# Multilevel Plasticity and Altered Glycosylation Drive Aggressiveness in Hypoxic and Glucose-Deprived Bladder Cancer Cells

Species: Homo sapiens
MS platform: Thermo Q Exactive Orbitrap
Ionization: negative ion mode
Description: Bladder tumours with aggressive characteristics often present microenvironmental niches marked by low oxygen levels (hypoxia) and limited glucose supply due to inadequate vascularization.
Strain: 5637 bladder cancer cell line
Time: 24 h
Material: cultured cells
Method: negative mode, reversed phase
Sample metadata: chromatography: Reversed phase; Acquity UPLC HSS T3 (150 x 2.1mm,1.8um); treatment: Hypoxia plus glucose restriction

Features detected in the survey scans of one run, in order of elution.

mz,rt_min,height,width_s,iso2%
342.098,12.34,6.4e4,7,-
188.935,12.34,6.2e4,9,-
486.287,12.34,5.5e4,16,-
150.042,12.34,4.7e4,9,-
154.965,12.34,4.1e4,5,-
329.271,12.36,5.1e5,7,-
368.243,12.36,4.1e5,9,-
379.253,12.36,3.4e5,9,-
235.989,12.36,3.0e5,62,-
567.538,12.36,2.2e5,5,-
351.253,12.36,1.8e5,12,-
160.935,12.36,1.3e5,41,-
319.242,12.36,1.2e5,7,-
505.334,12.36,9.3e4,21,-
420.336,12.36,8.2e4,9,-
341.224,12.36,7.1e4,7,-
254.065,12.36,6.7e4,8,-
194.856,12.36,6.5e4,9,-
173.829,12.36,5.6e4,38,-
196.853,12.36,5.5e4,12,-
201.016,12.36,5.4e4,10,-
215.009,12.36,4.7e4,13,-
187.097,12.36,4.2e4,8,-
192.883,12.38,4.5e5,251,-
151.026,12.38,2.1e5,414,-
467.262,12.38,1.3e5,9,-
133.015,12.38,1.0e5,17,-
262.010,12.38,7.3e4,111,-
146.017,12.38,5.5e4,11,-
128.913,12.38,4.5e4,7,-
124.034,12.38,4.2e4,10,-
412.345,12.40,2.6e5,8,-
429.335,12.40,1.4e5,7,-
402.315,12.40,9.3e4,5,-
142.014,12.42,5.2e4,46,-
172.142,12.42,5.2e4,9,-
147.962,12.42,4.9e4,24,-
128.996,12.45,2.1e5,79,-
269.213,12.45,5.8e4,41,-
285.009,12.45,4.8e4,12,-
134.035,12.47,5.2e4,17,-
253.076,12.47,4.1e4,13,-
182.985,12.49,1.1e5,53,-
162.866,12.49,4.6e4,13,-
571.471,12.51,3.8e5,12,-
268.006,12.51,4.9e4,26,-
116.933,12.53,8.5e4,18,-
554.480,12.53,8.0e4,9,-
522.324,12.53,7.5e4,28,-
229.998,12.53,5.7e4,59,-
313.079,12.53,5.3e4,25,-
197.004,12.56,2.1e5,208,-
572.482,12.56,1.7e5,20,33
582.512,12.56,1.2e5,16,-
544.452,12.56,8.3e4,12,-
156.991,12.56,5.7e4,13,-
144.110,12.56,5.2e4,17,-
217.098,12.56,4.9e4,30,-
143.906,12.58,6.7e4,11,-
380.687,12.58,6.0e4,7,-
136.991,12.58,5.6e4,104,-
133.015,12.60,9.4e4,16,-
483.275,12.60,7.1e4,24,-
372.989,12.62,5.4e4,40,-
248.961,12.62,4.3e4,21,-
143.895,12.64,1.1e5,30,-
116.933,12.67,9.2e4,8,-
248.968,12.67,8.7e4,16,-
143.906,12.67,8.6e4,12,-
223.029,12.67,6.0e4,220,-
169.087,12.67,4.7e4,17,-
285.009,12.67,4.7e4,12,-
321.212,12.69,4.1e5,17,-
381.233,12.69,3.8e5,16,-
509.290,12.69,3.4e5,28,-
503.721,12.69,1.2e5,43,-
506.698,12.69,1.1e5,46,-
520.714,12.69,9.0e4,22,-
146.057,12.69,4.9e4,14,-
208.098,12.69,4.5e4,18,-
446.260,12.71,5.7e4,16,-
773.538,12.71,5.3e4,29,-
202.009,12.71,4.6e4,12,-
188.935,12.71,4.3e4,8,-
426.969,12.71,3.8e4,22,-
148.906,12.73,4.6e5,16,-
156.991,12.73,6.4e4,16,-
269.213,12.73,5.0e4,11,-
179.883,12.73,4.4e4,8,-
143.921,12.75,1.9e5,18,-
127.924,12.75,8.6e4,33,-
97.912,12.78,2.8e5,34,-
143.906,12.78,1.2e5,16,-
222.006,12.78,1.0e5,29,-
81.960,12.78,7.1e4,26,-
84.008,12.78,5.5e4,28,-
110.975,12.78,5.3e4,9,-
127.926,12.80,1.0e5,53,-
203.873,12.80,9.4e4,45,-
260.831,12.80,4.5e4,12,-
201.877,12.82,5.2e5,53,-
335.297,12.82,9.6e4,8,-
150.030,12.82,5.7e4,26,-
928.555,12.82,5.5e4,10,-
109.029,12.82,5.0e4,16,-
144.997,12.82,4.8e4,14,-
135.952,12.82,4.6e4,20,-
116.933,12.84,1.2e5,13,-
215.910,12.84,9.0e4,39,-
366.986,12.84,5.4e4,33,-
280.817,12.84,4.5e4,8,-
278.821,12.86,2.0e5,38,-
425.259,12.86,2.0e5,18,-
901.535,12.86,1.9e5,17,44
493.690,12.86,1.2e5,37,-
257.838,12.86,9.4e4,30,-
487.291,12.86,6.3e4,24,-
131.023,12.86,6.0e4,131,-
230.987,12.86,4.6e4,9,-
507.706,12.88,2.5e5,30,-
505.230,12.88,1.1e5,42,-
155.001,12.88,1.1e5,122,-
113.925,12.88,1.0e5,32,-
469.285,12.88,8.9e4,17,-
136.942,12.88,7.3e4,21,-
134.035,12.88,4.5e4,12,-
490.712,12.91,2.8e5,42,-
477.704,12.91,2.5e5,42,-
224.022,12.91,1.8e5,35,-
290.807,12.91,1.5e5,33,-
138.940,12.91,1.2e5,18,-
459.329,12.91,7.3e4,16,-
89.947,12.91,6.5e4,42,-
766.546,12.91,6.4e4,21,-
208.984,12.91,6.2e4,139,-
206.989,12.91,5.5e4,5,-
216.854,12.91,5.4e4,30,-
848.588,12.91,5.2e4,58,-
176.881,12.93,5.4e5,34,-
258.835,12.93,5.0e5,34,-
81.952,12.93,4.7e5,39,-
112.954,12.93,4.2e5,45,-
111.946,12.93,3.9e5,46,-
139.937,12.93,3.8e5,29,-
127.915,12.93,3.3e5,43,-
133.944,12.93,2.7e5,30,-
176.873,12.93,2.7e5,33,-
208.854,12.93,2.1e5,33,-
310.793,12.93,2.0e5,32,-
167.943,12.93,1.6e5,39,-
147.892,12.93,1.6e5,30,-
169.874,12.93,1.1e5,229,-
128.913,12.93,8.9e4,29,-
508.706,12.93,8.3e4,30,-
80.956,12.93,8.0e4,46,-
178.877,12.93,7.5e4,9,-
238.834,12.93,5.3e4,22,-
280.597,12.95,4.7e5,7,-
342.765,12.95,3.4e5,28,-
80.964,12.95,1.9e5,41,-
224.862,12.95,1.9e5,13,-
109.941,12.95,1.9e5,26,-
320.783,12.95,1.8e5,29,-
151.948,12.95,1.8e5,49,-
865.506,12.95,1.6e5,38,-
374.738,12.95,1.6e5,21,-
240.826,12.95,1.4e5,28,-
230.875,12.95,1.3e5,29,-
344.761,12.95,1.3e5,29,-
171.900,12.95,1.3e5,70,-
207.846,12.95,1.2e5,26,-
226.870,12.95,1.2e5,38,-
179.865,12.95,1.1e5,32,-
722.516,12.95,9.6e4,216,-
881.523,12.95,9.0e4,86,-
114.925,12.95,8.3e4,94,-
406.710,12.95,8.2e4,20,-
156.018,12.95,7.3e4,34,-
358.740,12.95,7.1e4,25,-
470.715,12.95,6.9e4,30,-
463.716,12.95,6.9e4,17,-
504.222,12.95,6.9e4,16,-
111.937,12.95,6.8e4,29,-
291.928,12.95,6.3e4,124,-
227.861,12.95,6.1e4,13,-
210.849,12.95,6.0e4,16,-
312.789,12.95,5.9e4,9,-
322.779,12.95,5.8e4,20,-
489.279,12.95,5.3e4,12,-
626.550,12.95,4.9e4,22,-
307.156,12.95,4.9e4,35,-
143.921,12.97,1.7e5,9,-
352.756,12.97,1.0e5,20,-
224.878,12.97,7.2e4,30,-
152.986,12.97,5.3e4,21,-
188.032,12.99,6.0e4,135,-
217.849,12.99,5.9e4,65,-
180.033,13.02,4.2e5,142,-
491.343,13.02,6.0e4,29,-
151.014,13.02,4.6e4,13,-
